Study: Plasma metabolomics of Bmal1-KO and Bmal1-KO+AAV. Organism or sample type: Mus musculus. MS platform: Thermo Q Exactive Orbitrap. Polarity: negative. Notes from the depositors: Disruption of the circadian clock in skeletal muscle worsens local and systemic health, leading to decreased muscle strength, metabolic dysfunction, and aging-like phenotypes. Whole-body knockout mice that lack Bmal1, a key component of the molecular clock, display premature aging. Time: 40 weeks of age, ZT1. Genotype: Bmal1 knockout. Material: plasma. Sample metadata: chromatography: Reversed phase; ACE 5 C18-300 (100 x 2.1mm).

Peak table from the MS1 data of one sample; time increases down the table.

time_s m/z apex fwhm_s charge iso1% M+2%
573 262.025 1.1e5 3 1 20 38
573 275.095 5.8e5 3 1 13 4
574 263.128 2.6e5 2 - - -
575 102.948 1.1e5 1 - - -
575 258.915 9.7e4 1 - - -
575 365.033 1.1e5 3 1 17 -
575 245.139 9.6e4 3 1 17 -
576 612.330 6.2e5 3 2 60 -
576 237.124 4.5e5 3 1 13 4
576 514.283 2.3e5 3 1 32 8
576 190.928 7.8e5 1 - - -
576 146.938 6.8e5 1 - - -
576 157.011 3.7e5 34 - - -
576 180.899 1.5e5 1 - - -
576 245.093 1.4e5 3 1 20 -
577 319.121 3.2e5 3 1 17 4
577 173.082 1.8e5 4 1 9 -
578 214.144 1.5e5 3 1 12 -
580 261.113 2.0e5 3 1 18 -
580 271.155 1.1e5 3 1 16 -
581 227.092 1.6e5 3 1 10 -
581 395.243 1.2e5 2 1 26 -
581 189.113 2.4e5 5 1 12 -
582 275.095 2.4e5 3 1 14 4
582 160.040 2.4e5 3 - - -
582 157.087 2.0e5 9 - - -
582 221.079 1.2e5 5 1 12 -
583 155.108 1.6e5 3 1 10 -
583 371.080 1.5e5 2 1 20 -
584 263.005 1.6e5 3 - - -
584 173.118 1.3e5 4 1 10 -
584 335.171 1.4e5 3 1 18 -
584 189.017 1.8e5 3 1 10 -
585 243.123 2.0e5 3 1 13 -
587 337.038 3.8e5 3 1 16 4
587 266.100 3.1e5 3 1 14 -
587 273.170 1.3e5 3 1 17 -
588 473.145 2.4e5 3 1 29 6
591 199.097 6.0e5 4 1 12 1
591 180.973 3.7e5 36 - - -
591 272.095 1.3e5 3 1 14 -
591 229.017 9.6e4 3 - - -
592 213.113 1.0e5 3 1 15 -
592 343.025 4.0e5 3 1 15 -
592 457.018 2.4e5 3 1 21 6
592 266.100 2.3e5 3 1 13 -
592 379.002 1.5e5 3 1 21 39
592 665.075 1.5e5 2 1 39 18
592 227.090 5.5e5 3 1 11 -
592 171.102 3.5e5 16 - - -
592 406.021 1.4e5 3 1 23 -
593 433.056 1.1e5 3 1 21 -
593 207.069 4.1e5 3 1 9 12
595 158.978 4.4e5 139 - - -
595 273.170 2.6e5 4 1 19 -
595 155.071 1.1e5 8 1 12 -
596 259.097 3.3e5 3 1 16 -
596 223.095 2.0e5 4 1 12 -
596 291.083 1.2e5 40 - - -
596 113.989 1.1e5 140 - - -
596 242.139 1.1e5 3 1 15 -
597 269.175 2.2e5 3 1 19 -
597 257.175 1.4e5 3 1 15 -
598 279.090 1.9e5 3 1 13 4
599 242.943 1.5e5 86 1 7 -
599 303.144 8.0e5 3 1 16 2
599 213.113 1.4e5 4 1 13 -
599 351.054 1.0e5 3 1 21 -
600 229.144 2.1e5 3 1 14 -
600 288.091 1.1e5 3 1 17 -
601 185.118 1.6e5 4 1 11 -
601 275.005 2.7e5 3 1 11 8
601 223.095 2.5e5 3 1 12 -
602 303.127 4.7e5 3 1 16 3
602 514.283 3.1e5 3 1 29 8
602 174.056 2.2e5 2 1 14 -
602 225.113 1.4e5 3 1 12 -
602 130.066 9.5e4 2 - - -
602 433.113 1.3e5 3 1 22 -
603 187.134 2.7e5 3 1 12 -
603 248.960 2.5e5 35 - - -
604 415.197 1.7e5 3 1 21 -
604 498.289 1.7e5 3 1 31 8
605 229.061 1.4e5 3 1 9 -
605 393.228 4.6e5 3 1 25 4
605 316.947 1.3e5 14 - - -
605 185.082 1.3e5 4 1 12 -
605 167.035 1.1e5 3 1 8 -
606 213.113 1.8e5 3 1 11 -
606 349.002 3.2e5 3 1 17 4
606 151.040 1.2e5 3 1 9 -
607 226.027 3.0e5 4 1 8 -
607 253.062 1.6e5 3 1 12 -
607 290.143 1.4e5 3 1 17 -
608 347.124 8.0e5 3 1 17 -
608 373.150 1.0e5 3 1 19 -
608 155.107 3.6e5 3 1 11 -
608 199.097 2.1e5 3 - - -
608 332.116 9.8e4 2 - - -
608 199.008 2.6e5 2 - - -
